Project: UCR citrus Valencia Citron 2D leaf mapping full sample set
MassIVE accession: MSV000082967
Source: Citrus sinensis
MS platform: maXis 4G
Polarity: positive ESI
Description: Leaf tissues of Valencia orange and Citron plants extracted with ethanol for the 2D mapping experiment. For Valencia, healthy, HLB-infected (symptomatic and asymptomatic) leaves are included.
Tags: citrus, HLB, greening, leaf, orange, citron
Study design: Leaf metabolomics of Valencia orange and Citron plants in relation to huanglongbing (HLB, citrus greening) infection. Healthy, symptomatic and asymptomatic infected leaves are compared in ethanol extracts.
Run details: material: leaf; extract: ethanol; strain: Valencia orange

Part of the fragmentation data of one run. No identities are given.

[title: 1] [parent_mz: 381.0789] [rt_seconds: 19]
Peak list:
101.024  112
116.069  402
144.101  150
155.005  105
167.946  105
191.072  99
293.063  102
295.073  115
351.042  102
381.079  999
$$$$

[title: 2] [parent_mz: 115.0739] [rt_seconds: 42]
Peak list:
97.064  512
105.037  105
113.036  86
115.075  999
$$$$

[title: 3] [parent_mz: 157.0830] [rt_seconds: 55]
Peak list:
83.050  105
111.005  118
114.969  83
125.003  70
138.056  114
153.956  83
157.083  999
$$$$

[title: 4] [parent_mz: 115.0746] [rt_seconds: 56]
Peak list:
97.066  558
97.125  51
115.073  999
$$$$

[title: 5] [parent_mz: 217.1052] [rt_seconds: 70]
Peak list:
138.061  57
148.998  53
154.079  67
174.957  45
176.987  43
185.916  39
188.944  73
194.021  59
200.002  51
217.105  999
$$$$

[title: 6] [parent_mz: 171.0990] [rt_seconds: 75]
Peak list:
84.957  115
120.981  51
121.050  60
135.014  70
148.972  99
154.999  80
160.989  64
167.976  57
171.098  999
$$$$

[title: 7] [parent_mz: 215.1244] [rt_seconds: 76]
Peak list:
139.009  39
149.941  63
174.044  91
215.124  999
$$$$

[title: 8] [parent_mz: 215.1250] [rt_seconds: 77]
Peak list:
90.901  72
117.060  82
138.971  72
155.107  66
196.917  60
215.125  999
$$$$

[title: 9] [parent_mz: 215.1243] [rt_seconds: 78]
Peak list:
98.976  78
149.938  54
170.050  69
215.125  999
$$$$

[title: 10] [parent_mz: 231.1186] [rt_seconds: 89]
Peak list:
134.067  55
134.999  126
151.075  55
174.097  97
182.088  114
212.161  51
214.922  55
216.000  67
231.120  999
$$$$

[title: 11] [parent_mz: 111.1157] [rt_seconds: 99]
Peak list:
86.006  56
87.004  218
96.008  108
97.008  54
99.014  104
111.117  999
$$$$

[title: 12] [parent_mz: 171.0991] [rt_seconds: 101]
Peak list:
110.103  110
125.098  263
128.072  106
131.948  75
141.075  47
148.024  94
154.966  90
171.099  999
$$$$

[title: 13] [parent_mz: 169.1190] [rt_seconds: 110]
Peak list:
85.026  95
106.993  84
137.025  77
169.117  999
$$$$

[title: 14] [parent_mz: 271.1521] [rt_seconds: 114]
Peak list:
111.117  98
127.040  106
160.996  79
186.089  128
207.060  106
219.086  87
222.047  113
247.081  200
248.094  117
271.154  999
$$$$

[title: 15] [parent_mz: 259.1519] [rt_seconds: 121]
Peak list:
134.075  110
136.053  63
190.088  78
193.143  98
194.142  149
201.083  86
217.057  55
237.053  129
244.030  74
259.154  999
$$$$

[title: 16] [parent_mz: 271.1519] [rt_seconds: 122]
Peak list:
109.102  82
113.094  109
147.044  112
176.887  88
193.135  94
219.089  224
229.121  85
243.023  88
247.080  180
271.150  999
$$$$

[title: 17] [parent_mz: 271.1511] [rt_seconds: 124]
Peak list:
107.088  28
205.010  34
215.138  30
218.054  29
225.093  35
258.135  36
258.176  30
259.066  29
260.099  55
271.152  999
$$$$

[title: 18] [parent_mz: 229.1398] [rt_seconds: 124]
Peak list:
84.962  101
86.097  110
131.052  123
144.974  101
158.994  83
163.940  162
186.132  166
219.090  79
227.155  70
229.141  999
$$$$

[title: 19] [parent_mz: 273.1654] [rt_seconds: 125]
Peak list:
140.972  60
145.122  98
149.057  67
226.176  60
247.087  125
259.056  51
261.074  51
271.108  82
271.153  170
273.168  999
$$$$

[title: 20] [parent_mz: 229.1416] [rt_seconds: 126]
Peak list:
84.957  52
98.978  63
109.097  65
138.058  73
169.018  52
186.954  83
196.907  83
204.965  50
229.141  999
$$$$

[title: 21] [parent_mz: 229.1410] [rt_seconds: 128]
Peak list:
122.021  62
130.022  51
146.957  60
161.010  77
165.101  91
181.948  62
187.926  57
201.089  105
206.966  91
229.141  999
$$$$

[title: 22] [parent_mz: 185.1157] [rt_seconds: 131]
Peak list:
119.048  99
130.986  88
133.019  82
142.983  95
145.108  116
163.115  71
163.942  82
173.058  71
173.100  999
181.051  68
$$$$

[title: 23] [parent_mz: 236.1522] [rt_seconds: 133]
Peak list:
127.061  84
136.065  97
145.068  294
149.009  87
172.100  80
173.100  999
182.112  97
185.106  104
201.075  220
219.089  398
$$$$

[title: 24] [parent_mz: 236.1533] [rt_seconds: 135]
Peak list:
121.065  91
128.984  91
145.072  168
149.009  84
163.103  101
173.102  999
183.074  91
217.054  135
219.083  128
236.154  108
$$$$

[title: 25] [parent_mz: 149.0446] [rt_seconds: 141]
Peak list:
131.999  292
133.010  630
134.015  430
135.007  430
149.046  999
$$$$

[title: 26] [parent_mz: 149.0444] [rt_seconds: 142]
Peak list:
75.022  201
97.001  222
113.067  160
122.978  132
130.013  125
131.053  118
133.013  700
134.014  166
146.032  166
149.046  999
$$$$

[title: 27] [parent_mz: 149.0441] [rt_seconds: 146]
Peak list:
75.009  29
75.025  221
91.057  56
121.034  52
130.020  79
133.012  364
149.043  999
$$$$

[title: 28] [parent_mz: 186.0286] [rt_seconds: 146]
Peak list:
114.063  500
117.933  500
135.015  431
139.111  827
147.049  672
158.026  999
167.034  947
167.056  706
173.102  500
186.030  637
$$$$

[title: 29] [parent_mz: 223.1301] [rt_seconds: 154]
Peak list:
85.028  112
102.969  67
148.073  103
152.963  74
172.062  71
185.068  112
198.962  64
200.950  61
207.164  87
223.130  999
$$$$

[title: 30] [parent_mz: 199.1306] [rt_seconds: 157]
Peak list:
107.087  239
115.074  148
128.947  87
143.058  87
146.954  94
155.037  80
158.963  98
181.123  123
192.959  94
199.129  999
$$$$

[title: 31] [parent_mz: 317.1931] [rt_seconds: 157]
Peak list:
84.080  85
175.010  63
177.116  109
179.014  71
229.181  87
246.068  82
272.999  65
276.995  82
315.177  85
317.193  999
$$$$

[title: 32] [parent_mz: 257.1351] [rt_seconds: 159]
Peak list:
98.973  80
107.086  80
178.996  47
189.133  80
193.080  77
218.974  104
257.132  999
$$$$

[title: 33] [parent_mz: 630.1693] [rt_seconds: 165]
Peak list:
85.030  231
153.021  343
177.055  179
303.087  999
304.091  324
331.094  205
465.128  201
476.120  242
477.124  205
630.168  239
$$$$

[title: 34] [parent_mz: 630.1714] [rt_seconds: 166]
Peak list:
153.016  295
177.055  204
303.087  999
304.087  254
397.079  104
431.130  114
465.134  135
476.115  308
483.113  112
630.166  261
$$$$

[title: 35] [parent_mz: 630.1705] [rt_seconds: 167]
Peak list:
85.026  159
153.018  380
177.055  225
303.087  999
331.099  181
359.053  161
395.067  146
465.136  155
476.120  379
630.172  260
$$$$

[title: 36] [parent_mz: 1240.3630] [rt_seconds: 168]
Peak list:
153.014  109
177.055  94
301.065  109
303.086  305
463.117  80
465.150  122
611.198  118
629.134  73
633.179  999
634.182  432
$$$$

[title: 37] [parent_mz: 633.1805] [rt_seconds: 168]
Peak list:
177.053  35
303.086  102
331.103  56
341.030  40
395.067  50
476.115  147
511.064  35
630.178  96
631.162  178
633.181  999
$$$$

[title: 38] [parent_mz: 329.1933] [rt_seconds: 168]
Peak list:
137.058  57
190.013  38
199.122  54
202.088  27
207.139  38
218.086  61
279.035  36
327.161  54
329.193  999
$$$$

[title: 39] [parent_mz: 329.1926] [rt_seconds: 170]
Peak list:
110.977  22
121.066  22
134.991  26
153.121  29
201.075  41
213.157  24
294.775  27
313.102  24
327.172  35
329.192  999
$$$$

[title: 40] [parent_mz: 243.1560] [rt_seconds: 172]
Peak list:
113.104  94
115.075  36
143.002  63
156.059  87
159.001  45
164.075  60
198.045  51
199.132  57
233.102  66
243.156  999
$$$$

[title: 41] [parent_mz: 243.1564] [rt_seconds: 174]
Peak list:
89.937  135
97.987  139
149.028  115
162.131  96
183.148  77
200.964  53
213.903  77
219.017  130
241.026  144
243.156  999
$$$$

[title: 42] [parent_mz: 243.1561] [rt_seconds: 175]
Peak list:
130.978  49
200.976  74
221.980  99
236.021  140
243.157  999
$$$$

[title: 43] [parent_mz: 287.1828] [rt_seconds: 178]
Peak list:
102.092  33
123.115  24
124.115  23
143.093  37
176.069  21
182.079  25
199.092  24
201.015  25
285.171  41
287.182  999
$$$$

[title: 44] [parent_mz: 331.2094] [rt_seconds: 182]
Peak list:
329.194  327
331.209  999
$$$$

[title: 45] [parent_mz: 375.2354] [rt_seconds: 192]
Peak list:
123.082  54
142.997  72
201.080  80
237.895  62
253.976  87
297.113  90
329.190  72
373.204  109
375.234  999
$$$$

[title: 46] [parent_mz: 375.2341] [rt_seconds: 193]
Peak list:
87.041  82
161.130  79
165.054  116
175.046  125
185.042  73
263.021  79
301.151  55
310.987  55
360.079  94
375.236  999
$$$$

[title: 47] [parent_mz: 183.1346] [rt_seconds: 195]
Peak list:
97.064  153
107.083  65
109.072  124
132.974  85
143.128  127
159.975  88
162.002  68
164.078  72
176.989  81
183.133  999
$$$$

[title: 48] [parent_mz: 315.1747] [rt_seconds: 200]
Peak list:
105.031  189
149.060  196
150.057  116
173.060  87
208.958  84
271.034  87
282.056  131
300.075  98
313.164  171
315.176  999
$$$$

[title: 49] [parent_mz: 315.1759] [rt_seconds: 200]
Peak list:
149.060  212
215.155  72
216.126  58
224.963  70
274.967  60
311.245  62
311.884  64
313.159  199
313.192  78
315.180  999
$$$$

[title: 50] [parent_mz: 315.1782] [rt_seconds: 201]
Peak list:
107.086  103
123.117  118
143.098  86
177.057  93
257.041  93
282.052  99
285.041  129
300.064  153
313.168  125
315.178  999
$$$$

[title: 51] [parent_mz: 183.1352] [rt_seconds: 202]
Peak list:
83.047  76
121.101  80
140.946  80
141.960  201
151.067  138
159.966  71
167.147  143
177.981  85
178.973  107
183.137  999
$$$$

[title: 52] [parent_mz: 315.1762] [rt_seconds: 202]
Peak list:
143.091  175
149.061  95
153.018  111
245.146  72
248.981  76
282.037  148
310.169  84
313.167  122
313.193  89
315.177  999
$$$$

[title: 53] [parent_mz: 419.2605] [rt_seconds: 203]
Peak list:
106.038  117
107.034  87
123.116  99
215.043  95
218.990  138
269.975  160
298.933  99
310.117  117
394.992  95
419.262  999
$$$$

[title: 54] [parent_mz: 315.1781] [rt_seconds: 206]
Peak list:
105.038  55
107.083  39
115.077  74
140.147  70
143.091  48
229.115  48
265.071  42
313.157  185
313.201  66
315.176  999
$$$$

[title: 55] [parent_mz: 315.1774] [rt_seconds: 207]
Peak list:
145.045  27
149.059  32
177.052  35
197.023  27
263.049  29
282.190  28
299.763  34
313.159  116
313.196  60
315.177  999
$$$$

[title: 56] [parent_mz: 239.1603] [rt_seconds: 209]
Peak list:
88.083  99
159.970  176
163.012  73
163.112  107
165.087  132
166.122  107
167.110  59
197.060  59
239.162  999
$$$$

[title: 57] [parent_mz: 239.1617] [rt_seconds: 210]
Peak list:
163.111  101
172.964  105
173.081  129
195.121  121
207.805  121
213.087  113
220.147  113
220.933  156
225.049  125
239.160  999
$$$$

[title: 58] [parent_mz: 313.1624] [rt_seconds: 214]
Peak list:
105.035  78
175.977  72
189.074  66
199.948  87
202.108  66
227.109  66
271.038  75
311.199  69
311.293  75
313.162  999
$$$$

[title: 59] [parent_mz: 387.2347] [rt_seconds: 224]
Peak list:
123.117  8
177.065  10
221.018  7
236.005  10
283.082  11
304.099  7
358.994  9
383.971  7
385.221  19
387.234  999
$$$$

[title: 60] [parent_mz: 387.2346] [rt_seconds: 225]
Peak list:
117.097  7
129.092  6
148.055  7
173.013  12
297.098  8
322.998  9
325.099  6
362.172  7
368.267  11
387.234  999
$$$$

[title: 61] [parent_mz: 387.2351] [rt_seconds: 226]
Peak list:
166.950  12
189.162  12
207.087  20
237.056  14
255.173  14
283.109  18
317.201  11
340.116  13
385.219  35
387.235  999
$$$$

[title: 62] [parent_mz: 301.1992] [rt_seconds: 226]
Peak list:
85.064  88
146.049  62
147.116  68
166.977  59
177.132  100
250.101  100
293.190  82
299.182  182
299.215  94
301.199  999
$$$$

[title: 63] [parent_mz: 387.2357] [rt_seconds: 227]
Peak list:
202.050  45
202.113  25
223.081  43
256.066  36
325.213  36
385.100  32
385.185  27
385.222  26
385.661  26
387.234  999
$$$$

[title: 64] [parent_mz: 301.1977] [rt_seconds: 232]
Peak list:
81.069  50
111.079  50
134.049  76
162.970  65
210.127  89
235.965  60
256.021  89
284.151  76
299.183  241
301.197  999
$$$$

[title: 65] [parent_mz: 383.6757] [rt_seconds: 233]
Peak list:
198.965  100
214.152  95
234.079  95
244.093  80
269.091  115
286.057  92
369.170  92
375.167  92
376.672  83
383.672  999
$$$$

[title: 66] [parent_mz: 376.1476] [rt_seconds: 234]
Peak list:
130.064  320
167.079  108
174.044  101
262.100  112
272.067  104
298.074  93
314.125  93
318.949  116
374.224  168
376.147  999
$$$$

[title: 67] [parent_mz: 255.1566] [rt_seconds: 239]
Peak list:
131.993  68
133.086  93
164.113  63
190.987  93
191.943  112
203.137  54
210.149  127
211.940  166
253.063  93
255.157  999
$$$$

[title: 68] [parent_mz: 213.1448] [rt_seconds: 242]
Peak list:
109.099  65
124.036  82
131.972  85
150.930  88
183.074  55
195.136  82
195.166  39
213.143  999
$$$$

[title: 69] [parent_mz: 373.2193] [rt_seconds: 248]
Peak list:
85.063  67
143.003  62
275.070  59
277.104  70
293.112  70
294.056  124
315.120  70
333.974  86
371.237  156
373.220  999
$$$$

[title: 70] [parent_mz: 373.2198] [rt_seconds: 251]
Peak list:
204.992  52
207.078  54
211.056  58
244.088  75
307.143  79
313.196  52
333.117  64
371.198  62
371.245  107
373.219  999
$$$$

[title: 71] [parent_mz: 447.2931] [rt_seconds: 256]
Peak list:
445.278  122
447.293  999
$$$$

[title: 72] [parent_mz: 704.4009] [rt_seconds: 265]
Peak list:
86.094  166
249.121  160
318.184  156
419.221  137
478.247  280
591.312  216
659.367  170
686.396  606
687.403  150
704.406  999
$$$$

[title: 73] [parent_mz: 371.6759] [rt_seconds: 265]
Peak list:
81.028  192
250.865  163
327.651  154
341.176  139
343.078  999
344.088  327
350.155  211
357.095  187
369.222  264
371.677  937
$$$$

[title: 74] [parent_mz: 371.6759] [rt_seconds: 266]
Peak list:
122.984  188
199.130  183
214.085  160
230.115  160
285.142  174
315.085  385
328.086  174
343.079  284
349.661  220
371.676  999
$$$$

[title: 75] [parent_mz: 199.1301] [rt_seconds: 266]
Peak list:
81.031  999
98.977  105
111.040  268
129.053  113
139.073  205
141.090  121
142.963  92
176.979  109
177.979  167
197.098  96
$$$$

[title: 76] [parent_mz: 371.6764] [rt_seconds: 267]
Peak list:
149.012  68
165.063  56
209.068  54
278.090  86
312.668  56
341.151  69
343.083  228
344.092  73
350.163  93
371.675  999
$$$$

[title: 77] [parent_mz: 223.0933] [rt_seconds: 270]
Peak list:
79.051  115
169.084  66
169.937  79
178.124  63
183.148  89
190.027  115
192.011  102
200.972  73
204.070  79
223.091  999
$$$$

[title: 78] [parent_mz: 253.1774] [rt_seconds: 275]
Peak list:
119.992  31
138.055  47
141.070  42
162.005  40
169.125  37
180.968  35
193.161  58
194.984  29
251.140  55
253.179  999
$$$$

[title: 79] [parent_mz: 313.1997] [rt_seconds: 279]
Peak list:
101.029  45
123.115  52
184.136  41
190.065  37
254.055  51
254.146  34
281.174  34
305.229  34
311.186  97
313.198  999
$$$$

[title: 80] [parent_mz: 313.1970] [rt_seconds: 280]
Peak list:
102.091  42
136.013  54
169.992  35
175.032  32
202.110  79
254.054  42
271.158  39
272.057  51
310.212  35
313.200  999
$$$$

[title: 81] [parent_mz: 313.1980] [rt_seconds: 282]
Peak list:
152.013  39
184.053  40
233.108  50
254.057  71
276.194  40
282.051  71
288.928  34
300.053  34
311.177  43
313.199  999
$$$$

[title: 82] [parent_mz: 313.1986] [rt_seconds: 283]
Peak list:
81.071  56
203.134  104
279.182  71
282.073  73
283.055  85
285.137  62
300.069  107
311.187  175
311.275  73
313.199  999
$$$$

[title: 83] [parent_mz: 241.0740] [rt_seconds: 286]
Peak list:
190.998  95
207.030  120
209.011  133
210.014  108
223.063  812
224.070  45
225.043  999
226.044  311
227.023  117
230.075  45
$$$$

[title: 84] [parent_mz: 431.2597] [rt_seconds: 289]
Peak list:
81.069  118
213.167  66
262.140  103
263.055  66
315.040  177
328.006  66
371.227  77
381.116  63
429.261  66
431.261  999
$$$$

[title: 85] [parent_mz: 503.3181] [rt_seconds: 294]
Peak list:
169.009  38
213.105  27
291.155  30
390.200  34
467.167  38
484.368  31
485.031  29
501.303  281
501.360  39
503.319  999
$$$$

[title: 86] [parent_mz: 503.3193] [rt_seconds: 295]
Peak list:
117.089  20
125.101  15
185.032  14
291.218  20
324.164  14
420.500  14
484.364  22
501.305  191
501.368  37
503.318  999
$$$$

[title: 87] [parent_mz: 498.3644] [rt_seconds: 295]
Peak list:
115.074  444
117.089  799
157.081  278
173.114  266
175.133  999
205.034  311
206.892  244
234.188  366
461.319  577
498.358  355
$$$$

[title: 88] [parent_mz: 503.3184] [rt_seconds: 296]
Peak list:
117.090  12
176.134  11
396.011  8
427.323  7
466.901  9
483.380  7
499.264  9
500.370  10
501.304  93
503.319  999
$$$$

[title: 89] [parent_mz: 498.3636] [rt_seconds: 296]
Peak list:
115.076  504
117.093  999
175.134  449
233.171  412
257.173  266
313.192  220
413.149  238
464.351  302
478.252  293
498.365  513
$$$$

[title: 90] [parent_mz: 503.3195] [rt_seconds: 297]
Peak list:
116.078  6
117.090  10
260.073  6
327.066  7
483.351  20
498.356  7
499.362  6
500.353  8
501.302  47
503.319  999
$$$$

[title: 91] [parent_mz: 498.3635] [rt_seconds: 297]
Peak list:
101.093  199
115.073  370
117.090  318
117.996  179
118.102  212
231.158  179
233.177  238
291.223  179
389.048  192
498.364  999
$$$$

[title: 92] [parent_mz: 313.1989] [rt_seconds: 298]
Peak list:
105.031  84
105.041  87
143.086  122
167.103  73
178.056  105
250.090  101
253.153  101
285.098  101
311.251  171
313.199  999
$$$$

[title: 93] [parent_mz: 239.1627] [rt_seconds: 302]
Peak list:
139.976  71
142.062  86
147.088  78
165.092  100
183.098  999
188.007  78
215.046  86
225.044  181
235.065  69
239.165  578
$$$$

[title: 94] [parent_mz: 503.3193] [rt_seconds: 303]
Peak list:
210.901  70
229.057  70
248.126  41
332.212  59
333.995  44
355.124  75
391.224  44
443.286  67
481.152  64
503.319  999
$$$$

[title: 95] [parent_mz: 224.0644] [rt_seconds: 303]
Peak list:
141.087  200
149.022  316
177.053  322
190.997  278
191.143  194
201.971  178
206.115  272
207.032  999
209.009  255
210.010  239
$$$$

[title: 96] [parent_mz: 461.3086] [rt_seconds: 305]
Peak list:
106.030  50
135.044  54
181.094  52
245.081  52
263.172  42
267.028  48
273.099  48
307.126  52
459.295  170
461.310  999
$$$$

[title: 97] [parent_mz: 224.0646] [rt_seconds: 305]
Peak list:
148.051  221
149.023  999
159.997  264
168.028  236
187.006  186
191.004  193
206.978  207
207.021  200
209.013  721
210.015  214
$$$$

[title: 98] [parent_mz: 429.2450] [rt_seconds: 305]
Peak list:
167.002  86
199.061  156
253.112  90
315.039  94
337.912  86
339.056  82
360.228  101
371.138  105
427.279  168
429.244  999
$$$$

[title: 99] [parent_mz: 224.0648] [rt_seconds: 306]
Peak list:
135.071  196
149.020  999
177.054  426
178.055  189
182.988  182
199.997  224
207.033  384
209.010  803
210.013  245
211.032  335
$$$$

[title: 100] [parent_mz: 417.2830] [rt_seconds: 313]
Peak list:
211.918  64
221.079  100
282.342  97
301.883  64
311.030  88
316.073  70
349.169  73
403.043  73
406.955  94
417.283  999
$$$$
